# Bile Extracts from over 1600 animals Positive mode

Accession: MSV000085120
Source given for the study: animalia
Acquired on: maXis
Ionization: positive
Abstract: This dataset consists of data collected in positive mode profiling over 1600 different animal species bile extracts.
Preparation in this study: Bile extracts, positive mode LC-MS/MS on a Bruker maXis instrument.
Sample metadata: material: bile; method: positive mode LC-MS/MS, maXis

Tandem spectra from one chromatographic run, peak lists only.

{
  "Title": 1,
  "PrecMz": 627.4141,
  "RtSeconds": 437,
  "ions": [[119.0865, 599], [123.0408, 1095], [147.1164, 649], [167.0694, 692], [455.3103, 1175], [479.3082, 649], [579.4097, 1038], [579.4429, 775], [607.3307, 768], [607.3861, 1161], [609.3970, 2632], [610.4005, 1537], [611.4170, 862], [624.0239, 875], [624.4302, 1598], [625.3365, 1375], [625.4202, 7461], [627.4202, 10000]]
}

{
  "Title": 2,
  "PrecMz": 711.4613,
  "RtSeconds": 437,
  "ions": [[149.1306, 934], [159.1124, 983], [184.0731, 2520], [319.1923, 1947], [387.2427, 1170], [453.2933, 959], [455.3102, 6517], [456.3127, 2543], [511.3212, 1130], [539.3525, 939], [663.4600, 1076], [663.4868, 1150], [691.4437, 1722], [693.4618, 5204], [694.4508, 1364], [695.4773, 2808], [708.4795, 2344], [709.4686, 10000]]
}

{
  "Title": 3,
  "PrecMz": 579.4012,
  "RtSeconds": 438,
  "ions": [[121.1034, 146], [133.1014, 330], [147.1203, 185], [173.1362, 146], [177.1248, 166], [184.0778, 222], [211.1436, 156], [521.3454, 166], [535.4177, 227], [536.4159, 153], [559.3570, 205], [561.1677, 166], [561.2939, 271], [561.3870, 2546], [562.3933, 1187], [563.3928, 454], [577.3782, 2058], [579.4025, 10000]]
}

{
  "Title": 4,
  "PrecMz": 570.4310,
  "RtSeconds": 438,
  "ions": [[107.0878, 311], [109.0656, 270], [119.0898, 251], [133.1044, 282], [137.0486, 326], [159.1145, 244], [173.1364, 502], [184.0802, 255], [264.2823, 373], [437.2895, 238], [551.3816, 602], [555.3261, 268], [555.3615, 367], [567.3648, 891], [567.4025, 545], [568.2956, 297], [568.3841, 550], [570.4328, 10000]]
}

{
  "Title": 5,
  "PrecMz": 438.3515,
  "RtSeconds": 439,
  "ions": [[107.0622, 491], [147.1169, 662], [157.1013, 673], [159.1077, 844], [164.1198, 604], [171.1065, 780], [173.1217, 497], [184.0729, 983], [184.1077, 454], [185.1349, 534], [187.1565, 508], [192.0839, 587], [198.1231, 566], [205.0811, 508], [363.2234, 438], [436.2454, 630], [436.3147, 769], [438.3494, 10000]]
}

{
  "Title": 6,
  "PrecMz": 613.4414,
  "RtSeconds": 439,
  "ions": [[107.0870, 90], [119.0876, 92], [121.1036, 105], [159.1186, 87], [250.1533, 146], [455.3153, 149], [525.3920, 96], [581.3779, 145], [581.4155, 259], [582.4159, 109], [593.4160, 93], [595.3177, 101], [595.4270, 1945], [596.4346, 726], [597.4187, 151], [610.4138, 237], [611.4268, 1213], [613.4429, 10000]]
}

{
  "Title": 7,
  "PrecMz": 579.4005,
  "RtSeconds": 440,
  "ions": [[133.1046, 110], [149.1395, 113], [157.1033, 127], [159.1158, 124], [173.0436, 104], [184.0768, 243], [186.1171, 109], [250.1618, 128], [535.3926, 222], [535.4156, 209], [561.2459, 108], [561.3914, 3425], [562.3938, 1048], [563.3967, 483], [576.3568, 147], [576.3805, 216], [577.3864, 1251], [579.3985, 10000]]
}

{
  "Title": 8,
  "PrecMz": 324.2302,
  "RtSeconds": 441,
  "ions": [[124.1164, 518], [172.1010, 797], [172.1200, 830], [182.0984, 814], [184.0780, 1192], [184.1125, 2417], [185.1098, 493], [210.1299, 1274], [212.1400, 1373], [224.1394, 814], [226.1611, 551], [238.1567, 1422], [239.1533, 781], [264.2718, 637], [268.2045, 10000], [269.1588, 690], [269.2060, 2891], [282.1924, 674]]
}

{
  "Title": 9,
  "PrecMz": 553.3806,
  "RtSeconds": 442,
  "ions": [[107.0887, 532], [140.0696, 475], [165.0897, 1114], [175.1470, 543], [198.1258, 625], [217.1180, 657], [250.1431, 496], [252.1677, 768], [285.1846, 936], [353.2517, 543], [425.2595, 564], [427.2606, 496], [467.3416, 1656], [533.3336, 514], [535.3575, 632], [537.3852, 867], [551.3702, 3188], [553.3828, 10000]]
}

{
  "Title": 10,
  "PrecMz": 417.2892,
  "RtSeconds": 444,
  "ions": [[106.0638, 1632], [109.1043, 1148], [119.0887, 1014], [147.1163, 1125], [158.0995, 1544], [160.1133, 3113], [174.0940, 1171], [199.1409, 1364], [202.1587, 10000], [203.1627, 1946], [226.1166, 1166], [241.1717, 938], [254.1937, 1061], [266.1871, 1072], [270.1897, 1714], [310.3049, 1609], [373.2588, 1481], [375.2677, 1043]]
}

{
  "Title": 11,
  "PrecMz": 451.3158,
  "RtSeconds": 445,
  "ions": [[155.0869, 694], [158.0850, 600], [159.0846, 544], [161.1346, 563], [162.1380, 563], [171.1220, 507], [172.0775, 544], [176.1138, 1958], [192.1047, 826], [212.1122, 519], [228.1065, 676], [228.1380, 719], [232.1058, 913], [243.2121, 688], [246.1446, 507], [262.1951, 582], [449.3076, 738], [451.3177, 10000]]
}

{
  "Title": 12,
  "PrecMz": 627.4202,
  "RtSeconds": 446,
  "ions": [[437.3056, 2338], [455.3157, 10000], [456.3162, 2405], [495.3372, 2854], [496.3467, 1711], [497.3318, 1725], [513.3540, 7842], [514.3679, 2087], [607.3566, 841], [607.4015, 968], [609.3992, 1749], [610.4147, 989], [624.0340, 1497], [624.4244, 1462], [624.4716, 841], [625.4222, 5693], [625.4389, 5552], [627.4233, 6890]]
}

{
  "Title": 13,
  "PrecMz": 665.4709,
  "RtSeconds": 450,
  "ions": [[131.0842, 247], [145.1008, 285], [184.0766, 233], [341.1955, 221], [585.4451, 206], [605.4094, 193], [619.4792, 242], [633.4293, 407], [645.4504, 430], [647.4548, 1548], [648.4738, 945], [649.4703, 768], [650.4971, 441], [651.5050, 276], [662.4436, 542], [663.3610, 791], [663.4543, 2888], [665.4726, 10000]]
}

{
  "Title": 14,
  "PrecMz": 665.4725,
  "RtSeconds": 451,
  "ions": [[161.1270, 162], [184.0788, 171], [213.1668, 212], [282.1254, 184], [353.2441, 164], [631.4446, 198], [645.4346, 229], [647.3192, 165], [647.4677, 1847], [648.4665, 744], [649.4144, 268], [649.4780, 470], [650.4861, 250], [662.3377, 175], [662.4186, 304], [662.4620, 370], [663.4522, 1957], [665.4730, 10000]]
}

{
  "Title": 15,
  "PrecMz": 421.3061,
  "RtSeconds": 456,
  "ions": [[95.0883, 279], [106.0568, 234], [134.0960, 458], [158.0965, 396], [162.0932, 220], [184.1131, 217], [186.1322, 215], [200.1384, 224], [203.1678, 334], [226.1536, 230], [228.1359, 232], [242.1785, 342], [254.1931, 234], [272.1942, 539], [299.2166, 248], [401.2946, 315], [419.3140, 218], [421.3076, 10000]]
}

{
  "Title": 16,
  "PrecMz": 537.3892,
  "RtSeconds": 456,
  "ions": [[107.0863, 156], [133.1028, 164], [135.1159, 152], [159.1210, 236], [201.1588, 126], [231.1996, 125], [240.1110, 123], [250.1509, 290], [282.1360, 132], [333.2535, 129], [507.3613, 149], [519.3768, 3257], [520.3818, 1130], [521.3710, 417], [534.3670, 176], [535.3566, 578], [535.3843, 595], [537.3875, 10000]]
}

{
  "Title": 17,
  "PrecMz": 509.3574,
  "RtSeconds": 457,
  "ions": [[95.0866, 209], [119.0897, 213], [159.1214, 313], [173.1306, 215], [183.1296, 215], [217.0891, 221], [225.1535, 227], [244.1741, 242], [250.1491, 465], [256.2567, 870], [282.1393, 357], [283.2595, 1055], [353.1891, 211], [451.3117, 240], [477.3460, 419], [507.3179, 836], [507.3500, 851], [509.3561, 10000]]
}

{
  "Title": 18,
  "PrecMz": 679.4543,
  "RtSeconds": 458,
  "ions": [[184.0635, 861], [187.1493, 741], [411.2853, 825], [497.3523, 1870], [505.3504, 1072], [521.3658, 822], [523.3725, 9751], [524.3777, 4180], [525.3712, 808], [565.3526, 1359], [565.3936, 2076], [566.3834, 701], [661.4387, 1226], [663.4436, 838], [676.4563, 1058], [677.3575, 1335], [677.4634, 3989], [679.4542, 10000]]
}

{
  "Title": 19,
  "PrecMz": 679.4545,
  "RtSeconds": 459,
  "ions": [[353.2433, 936], [497.3568, 739], [505.3514, 1024], [506.3703, 610], [523.2734, 635], [523.3748, 10000], [524.3763, 2534], [525.3867, 733], [565.3964, 1671], [566.3901, 906], [661.4111, 652], [661.4515, 581], [662.4302, 533], [663.4708, 545], [676.4835, 919], [677.4459, 2124], [677.4747, 2423], [679.4630, 6919]]
}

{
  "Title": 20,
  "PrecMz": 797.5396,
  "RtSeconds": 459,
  "ions": [[123.0413, 628], [184.0752, 3137], [233.1522, 688], [250.1597, 573], [455.3074, 665], [539.3748, 1295], [623.4187, 562], [777.4842, 573], [778.5099, 630], [779.5198, 1996], [780.4766, 732], [780.5270, 1017], [793.4807, 884], [793.5406, 1329], [794.5438, 1520], [795.3966, 638], [795.5346, 5586], [797.5388, 10000]]
}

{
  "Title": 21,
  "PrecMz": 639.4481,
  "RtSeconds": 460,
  "ions": [[113.0638, 1034], [165.0892, 1020], [233.1449, 774], [250.1563, 903], [264.2658, 801], [509.3286, 1074], [589.4381, 850], [597.4146, 2111], [619.4048, 1038], [619.4655, 3208], [620.4323, 1047], [620.4691, 818], [621.3976, 1767], [621.4493, 1686], [623.3868, 1123], [623.4214, 1230], [636.4277, 1355], [637.4435, 10000]]
}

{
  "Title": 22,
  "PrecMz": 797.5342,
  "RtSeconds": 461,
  "ions": [[184.0742, 2710], [233.1456, 883], [250.1611, 773], [455.3145, 668], [495.3480, 718], [539.3721, 1093], [649.4548, 919], [761.5230, 718], [777.5189, 1046], [779.5262, 2421], [780.4882, 1010], [793.5116, 1126], [793.5398, 1220], [794.4413, 825], [794.5326, 1328], [795.3753, 745], [795.5237, 7041], [797.5359, 10000]]
}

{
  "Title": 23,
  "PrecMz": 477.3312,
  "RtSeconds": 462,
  "ions": [[107.0793, 309], [110.0708, 219], [121.1048, 415], [130.0743, 196], [131.0852, 253], [157.1082, 309], [159.1129, 216], [161.1376, 227], [173.0854, 219], [199.1472, 198], [219.0621, 278], [223.1169, 263], [229.1820, 204], [254.1977, 224], [291.2182, 260], [457.4197, 247], [475.3209, 698], [477.3333, 10000]]
}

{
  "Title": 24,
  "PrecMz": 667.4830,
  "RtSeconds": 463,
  "ions": [[175.1457, 432], [191.1050, 490], [597.4103, 733], [598.4070, 597], [646.4402, 482], [646.4865, 527], [647.4395, 813], [647.4707, 972], [648.4644, 527], [649.4757, 2068], [650.4380, 544], [650.4772, 858], [651.4581, 646], [664.4577, 2103], [665.3251, 693], [665.3949, 2152], [665.4695, 7827], [667.4868, 10000]]
}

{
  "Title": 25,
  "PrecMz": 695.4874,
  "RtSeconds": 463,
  "ions": [[184.0707, 2375], [249.1517, 567], [317.2077, 733], [455.3119, 595], [635.4547, 595], [645.5026, 752], [675.3860, 589], [675.4537, 1059], [675.4952, 1790], [677.4787, 975], [679.4891, 1056], [691.4880, 727], [692.4501, 2241], [692.4996, 2949], [693.3071, 570], [693.3553, 990], [693.4731, 9023], [695.4785, 10000]]
}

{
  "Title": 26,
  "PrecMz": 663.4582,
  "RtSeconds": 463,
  "ions": [[184.0715, 2930], [191.1024, 506], [217.1207, 536], [264.2672, 475], [419.3221, 514], [505.3646, 467], [597.4185, 575], [613.4615, 520], [643.4189, 758], [645.4432, 1209], [647.3991, 482], [647.4590, 817], [648.4567, 533], [649.4763, 528], [660.4279, 753], [660.4562, 883], [661.4438, 5581], [663.4574, 10000]]
}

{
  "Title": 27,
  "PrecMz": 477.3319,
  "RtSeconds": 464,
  "ions": [[107.0861, 249], [133.1020, 198], [147.1120, 151], [157.0948, 137], [194.1031, 156], [200.1389, 183], [207.0941, 273], [218.1065, 139], [231.1440, 144], [243.2176, 229], [254.1920, 273], [255.1924, 239], [259.1617, 144], [297.1851, 154], [408.2423, 132], [433.3442, 283], [475.3183, 158], [477.3328, 10000]]
}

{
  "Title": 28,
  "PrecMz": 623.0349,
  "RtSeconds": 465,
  "ions": [[289.9377, 1457], [290.9297, 767], [331.9517, 1545], [333.9583, 836], [353.9570, 808], [393.9701, 1789], [413.9730, 1022], [455.9866, 2165], [457.9684, 953], [475.9969, 1991], [477.9886, 2650], [540.0041, 9894], [540.9986, 1107], [541.0348, 783], [558.0186, 3444], [620.4409, 1150], [621.4434, 7315], [623.0308, 10000]]
}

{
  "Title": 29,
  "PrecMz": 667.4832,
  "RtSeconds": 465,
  "ions": [[105.0689, 508], [135.1158, 970], [184.0782, 641], [191.0998, 451], [233.1503, 552], [511.3174, 436], [561.3250, 448], [561.3843, 519], [597.4076, 867], [646.4466, 496], [647.4625, 1255], [648.4482, 712], [648.4810, 688], [649.4193, 493], [649.4793, 1003], [664.4578, 3086], [665.4693, 9224], [667.4887, 10000]]
}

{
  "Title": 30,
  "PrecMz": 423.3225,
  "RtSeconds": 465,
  "ions": [[105.0709, 331], [109.1097, 449], [142.1101, 381], [148.0884, 467], [149.1267, 567], [151.0766, 331], [167.0847, 376], [175.1377, 385], [184.0765, 385], [184.1149, 327], [221.0109, 349], [226.0675, 354], [267.1928, 317], [279.0988, 349], [356.2948, 463], [385.2300, 390], [421.3132, 508], [423.3220, 10000]]
}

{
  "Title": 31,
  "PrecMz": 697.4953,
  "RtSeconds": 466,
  "ions": [[173.1322, 201], [184.0717, 384], [205.1522, 257], [389.1936, 226], [427.2896, 244], [637.4485, 227], [647.4940, 219], [666.4699, 288], [677.4589, 583], [678.4664, 334], [679.4146, 237], [679.4834, 823], [680.5084, 238], [681.4504, 219], [694.4872, 1224], [695.3378, 259], [695.4848, 5063], [697.5013, 10000]]
}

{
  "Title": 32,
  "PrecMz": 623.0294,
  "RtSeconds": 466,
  "ions": [[331.9381, 758], [351.9473, 948], [353.9603, 705], [393.9637, 1893], [413.9758, 1451], [415.9734, 1324], [455.9844, 1908], [475.9897, 2855], [477.9864, 3665], [540.0047, 10000], [541.0090, 1347], [558.0191, 3883], [605.4458, 859], [619.4342, 756], [620.3857, 1006], [620.4393, 1241], [621.4425, 5950], [623.0339, 9371]]
}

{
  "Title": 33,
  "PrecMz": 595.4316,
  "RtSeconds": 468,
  "ions": [[111.0836, 454], [123.1211, 441], [149.1342, 576], [173.1318, 562], [233.1538, 446], [301.2159, 394], [353.2350, 394], [485.3245, 548], [537.3906, 3164], [538.3865, 1476], [563.3900, 526], [577.4058, 540], [578.4172, 374], [579.3569, 452], [592.4102, 1016], [593.2999, 576], [593.4192, 4370], [595.4315, 10000]]
}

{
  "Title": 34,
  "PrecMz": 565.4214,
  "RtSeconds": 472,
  "ions": [[121.1051, 294], [159.1127, 222], [161.1342, 214], [173.1343, 252], [199.1380, 288], [202.1287, 212], [226.9589, 218], [264.2671, 293], [397.2803, 299], [437.2974, 222], [505.3689, 233], [545.3992, 756], [547.4164, 1520], [548.3687, 244], [548.4174, 1138], [563.4088, 5923], [563.4842, 225], [565.4227, 10000]]
}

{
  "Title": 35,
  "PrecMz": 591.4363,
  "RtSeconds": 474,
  "ions": [[109.1027, 188], [145.0990, 248], [159.1151, 208], [163.0719, 211], [173.1356, 219], [199.1355, 194], [282.1399, 181], [503.3754, 178], [563.4083, 170], [573.3463, 260], [573.4312, 2360], [574.3831, 367], [574.4397, 848], [577.4274, 282], [588.4088, 194], [589.3412, 431], [589.4156, 1871], [591.4370, 10000]]
}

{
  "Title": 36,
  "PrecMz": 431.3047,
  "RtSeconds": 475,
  "ions": [[158.0961, 1219], [184.1130, 1064], [200.1414, 688], [202.1563, 636], [214.1582, 1026], [238.1592, 2534], [242.1904, 2080], [244.2072, 707], [252.1750, 965], [256.2061, 5469], [257.2105, 847], [281.2113, 746], [298.2478, 1473], [310.2519, 10000], [311.2566, 2668], [401.2906, 2100], [402.2943, 779], [431.3008, 1359]]
}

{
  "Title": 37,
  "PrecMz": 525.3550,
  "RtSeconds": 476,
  "ions": [[107.0835, 1436], [133.1020, 1398], [158.0948, 3333], [163.1522, 1577], [186.1318, 2854], [199.1521, 1158], [229.1954, 1181], [230.0980, 1884], [242.0991, 2615], [265.1487, 2070], [298.1194, 1682], [353.2442, 5298], [354.2421, 1285], [370.1261, 10000], [371.1333, 2489], [411.2707, 1173], [498.1727, 1226], [523.3629, 1316]]
}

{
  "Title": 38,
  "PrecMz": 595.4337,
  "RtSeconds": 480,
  "ions": [[187.1513, 264], [282.1412, 320], [371.2175, 262], [535.4071, 693], [536.3481, 359], [536.4096, 500], [537.4028, 293], [574.4260, 496], [575.3517, 490], [575.4412, 2179], [576.3528, 278], [576.4500, 820], [577.4095, 1663], [578.4170, 861], [579.4350, 301], [592.4399, 2028], [593.4478, 9604], [595.4284, 10000]]
}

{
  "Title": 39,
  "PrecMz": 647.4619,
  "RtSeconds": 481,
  "ions": [[147.1177, 131], [184.0729, 185], [213.1610, 138], [326.3369, 327], [591.4260, 208], [601.4426, 112], [603.4891, 250], [604.4684, 113], [629.3124, 124], [629.4515, 2925], [630.4606, 1133], [631.4655, 786], [632.4660, 262], [644.4150, 216], [644.4462, 236], [645.3256, 132], [645.4509, 2357], [647.4612, 10000]]
}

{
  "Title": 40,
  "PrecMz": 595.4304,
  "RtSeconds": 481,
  "ions": [[282.1452, 259], [535.3663, 240], [535.4125, 579], [536.4102, 272], [575.3307, 271], [575.4451, 2312], [576.4356, 1119], [577.4212, 1595], [578.3923, 369], [578.4382, 478], [592.4372, 813], [593.3068, 318], [593.4499, 10000], [595.4319, 6689]]
}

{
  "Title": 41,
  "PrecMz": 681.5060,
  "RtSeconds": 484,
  "ions": [[119.0898, 141], [133.1014, 108], [148.1247, 104], [175.1475, 103], [303.1472, 135], [372.2255, 101], [619.4540, 152], [649.4748, 228], [661.4890, 165], [662.4764, 96], [663.3950, 212], [663.4875, 1355], [664.4973, 620], [665.5009, 132], [677.4496, 113], [678.4808, 558], [679.4828, 1825], [681.5057, 10000]]
}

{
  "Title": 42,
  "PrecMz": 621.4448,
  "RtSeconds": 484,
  "ions": [[331.9501, 639], [351.2130, 520], [353.2440, 746], [393.9695, 1273], [413.9640, 668], [415.9702, 756], [455.9856, 795], [475.9910, 1013], [477.9913, 2142], [535.3994, 445], [540.0069, 4414], [540.9922, 459], [558.0179, 873], [571.4427, 415], [603.4276, 564], [605.4515, 561], [619.4340, 2539], [621.4488, 10000]]
}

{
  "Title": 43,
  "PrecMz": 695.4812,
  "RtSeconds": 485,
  "ions": [[233.1568, 692], [514.4641, 1754], [523.3755, 4236], [524.3747, 1418], [563.4055, 719], [565.3823, 682], [565.4068, 699], [581.4146, 2233], [582.4202, 652], [638.4565, 925], [647.4938, 669], [675.4438, 639], [675.4985, 667], [677.4660, 1285], [679.4579, 679], [692.4865, 2776], [693.4680, 6660], [695.4825, 10000]]
}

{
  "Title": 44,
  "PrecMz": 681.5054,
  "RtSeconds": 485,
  "ions": [[149.1305, 79], [184.0748, 93], [250.1501, 120], [282.1458, 96], [632.4754, 83], [647.4703, 77], [649.4739, 257], [650.4811, 88], [651.4309, 94], [661.4808, 111], [662.4710, 89], [663.4949, 1627], [664.4983, 870], [665.5020, 250], [665.5638, 71], [678.4800, 373], [679.4836, 1443], [681.5040, 10000]]
}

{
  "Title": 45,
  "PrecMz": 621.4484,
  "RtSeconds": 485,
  "ions": [[289.9423, 662], [331.9460, 754], [351.9623, 538], [353.2405, 1083], [393.9723, 966], [413.9760, 990], [415.9707, 602], [455.9885, 1230], [475.9923, 1626], [477.9918, 2019], [540.0057, 5234], [540.9968, 610], [558.0199, 1909], [571.4360, 670], [605.4285, 545], [618.4260, 904], [619.4269, 2520], [621.4508, 10000]]
}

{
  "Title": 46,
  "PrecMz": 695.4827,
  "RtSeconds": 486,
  "ions": [[514.4531, 1652], [521.3586, 961], [523.3734, 5220], [524.3760, 2195], [563.4143, 790], [565.3841, 717], [581.4212, 2908], [582.4174, 1058], [638.4459, 1608], [647.5097, 817], [675.4523, 811], [677.4585, 1963], [678.4531, 901], [679.4927, 878], [691.4787, 868], [692.4862, 3528], [693.4919, 7891], [695.4838, 10000]]
}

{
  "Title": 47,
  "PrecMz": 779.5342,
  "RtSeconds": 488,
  "ions": [[159.1163, 566], [184.0728, 1306], [251.1320, 550], [455.3120, 664], [605.4206, 742], [663.4727, 641], [729.5596, 622], [759.4597, 734], [759.5144, 988], [760.5331, 884], [761.5314, 1716], [762.5024, 1032], [763.5519, 890], [775.5492, 1315], [776.4446, 840], [776.5378, 1934], [777.5401, 9111], [779.5284, 10000]]
}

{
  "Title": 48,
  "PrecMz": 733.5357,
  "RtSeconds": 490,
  "ions": [[184.0742, 1626], [187.1530, 184], [201.1684, 218], [225.1165, 197], [282.2724, 240], [393.3068, 284], [563.3673, 168], [599.3910, 175], [713.5079, 289], [715.5315, 1299], [716.5281, 699], [717.4999, 409], [717.5309, 487], [718.5546, 363], [729.5089, 235], [730.5162, 620], [731.5069, 2494], [733.5359, 10000]]
}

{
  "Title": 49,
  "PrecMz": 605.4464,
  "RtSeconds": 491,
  "ions": [[121.1045, 350], [133.0989, 375], [135.1240, 334], [147.1218, 490], [160.1225, 299], [175.1478, 337], [200.9505, 601], [348.2061, 302], [547.4136, 410], [587.4410, 1316], [588.4146, 470], [588.4530, 586], [589.4443, 536], [590.4653, 304], [602.4084, 312], [603.3585, 614], [603.4359, 3430], [605.4503, 10000]]
}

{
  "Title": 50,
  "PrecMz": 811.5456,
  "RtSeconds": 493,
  "ions": [[184.0726, 4387], [185.0743, 844], [437.3067, 645], [537.3412, 582], [539.3676, 1567], [597.4137, 659], [637.4374, 577], [775.5368, 656], [791.5242, 748], [793.5563, 2070], [794.5416, 1192], [795.5402, 718], [807.5122, 895], [807.5752, 1581], [808.4250, 609], [808.5486, 1676], [809.5414, 3298], [811.5526, 10000]]
}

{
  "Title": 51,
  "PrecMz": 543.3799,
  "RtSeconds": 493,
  "ions": [[105.0725, 417], [120.0839, 426], [135.0056, 467], [148.0936, 426], [149.1313, 422], [184.0761, 404], [184.1110, 422], [185.1190, 520], [198.1326, 462], [199.1365, 735], [200.1455, 440], [200.9442, 1256], [214.1324, 485], [256.2616, 610], [270.1920, 426], [274.2834, 404], [541.3562, 731], [543.3794, 10000]]
}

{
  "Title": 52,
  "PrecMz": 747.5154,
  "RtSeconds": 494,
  "ions": [[184.0742, 2944], [200.9515, 997], [393.2827, 795], [589.4199, 885], [591.4362, 7656], [592.3215, 831], [592.4358, 3376], [593.4604, 947], [633.4446, 1191], [634.4596, 861], [681.5114, 2123], [682.5173, 974], [729.4889, 1293], [731.5135, 1241], [743.5294, 974], [744.5184, 1482], [745.5013, 5889], [747.5131, 10000]]
}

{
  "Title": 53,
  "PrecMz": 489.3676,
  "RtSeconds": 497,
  "ions": [[99.0745, 100], [115.0732, 103], [135.0008, 96], [135.1055, 94], [146.1011, 188], [148.0743, 128], [152.1003, 119], [158.9657, 116], [162.0989, 152], [207.0986, 362], [212.1541, 128], [216.1499, 103], [231.1362, 152], [423.2948, 94], [459.3213, 102], [487.2896, 247], [487.3476, 258], [489.3680, 10000]]
}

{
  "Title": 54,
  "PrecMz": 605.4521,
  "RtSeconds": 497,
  "ions": [[167.0744, 161], [200.9583, 209], [213.1666, 116], [250.1436, 127], [282.1418, 249], [285.1803, 186], [353.2425, 129], [545.4027, 115], [547.4131, 161], [587.2601, 111], [587.3166, 111], [587.4370, 1893], [588.4425, 1004], [589.4396, 198], [602.4228, 160], [603.2602, 112], [603.4338, 1694], [605.4518, 10000]]
}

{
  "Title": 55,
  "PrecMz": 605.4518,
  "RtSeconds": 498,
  "ions": [[107.0888, 172], [133.0965, 199], [147.1202, 162], [163.0691, 147], [200.9260, 159], [200.9547, 352], [221.0739, 124], [249.1449, 124], [282.1439, 168], [285.1825, 190], [571.4205, 145], [587.4454, 2388], [588.4513, 1049], [589.4404, 327], [602.4346, 260], [603.3149, 151], [603.4391, 2325], [605.4489, 10000]]
}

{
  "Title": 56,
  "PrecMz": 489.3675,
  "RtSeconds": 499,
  "ions": [[106.0314, 342], [106.0689, 355], [121.0994, 308], [127.0710, 407], [145.0950, 303], [146.0959, 412], [148.1147, 355], [158.9603, 459], [174.0915, 316], [207.0951, 719], [234.1525, 368], [255.1866, 373], [271.1060, 312], [332.2283, 338], [487.2349, 321], [487.3129, 529], [487.3858, 728], [489.3655, 10000]]
}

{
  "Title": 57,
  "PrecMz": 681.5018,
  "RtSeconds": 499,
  "ions": [[184.0749, 894], [235.1359, 461], [250.1616, 406], [301.2168, 484], [340.2873, 343], [340.3570, 5234], [341.3569, 1500], [342.3662, 348], [661.4844, 760], [662.4904, 569], [663.4991, 1689], [664.4797, 454], [677.4579, 345], [678.4121, 572], [678.4728, 1313], [679.3041, 357], [679.4838, 10000], [681.5034, 8984]]
}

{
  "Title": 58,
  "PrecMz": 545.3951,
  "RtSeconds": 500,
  "ions": [[99.0272, 68], [109.0590, 64], [149.0605, 74], [158.9742, 75], [164.9216, 105], [173.1626, 79], [185.1214, 86], [202.1572, 97], [229.2019, 67], [252.8803, 86], [256.2094, 82], [282.2925, 101], [300.2935, 80], [501.4014, 117], [513.3339, 98], [542.3912, 165], [543.3754, 428], [545.3947, 10000]]
}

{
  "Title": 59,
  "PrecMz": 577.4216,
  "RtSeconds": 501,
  "ions": [[149.1213, 175], [161.0977, 156], [250.1592, 354], [251.1607, 144], [282.1439, 283], [303.2282, 185], [311.1863, 142], [318.2119, 142], [359.2369, 155], [517.3953, 228], [518.4041, 483], [545.3682, 372], [546.3712, 167], [546.3994, 204], [574.3693, 159], [574.4531, 204], [575.4108, 1565], [577.4203, 10000]]
}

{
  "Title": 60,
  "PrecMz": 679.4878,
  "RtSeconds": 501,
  "ions": [[184.0741, 4028], [185.0804, 489], [200.9518, 1032], [340.3557, 751], [421.2764, 721], [421.3066, 522], [658.5043, 472], [659.4495, 542], [659.4779, 544], [660.4562, 478], [661.4786, 1007], [662.4876, 498], [663.4315, 565], [663.4932, 1580], [676.4937, 3474], [677.3219, 478], [677.4838, 6909], [679.4867, 10000]]
}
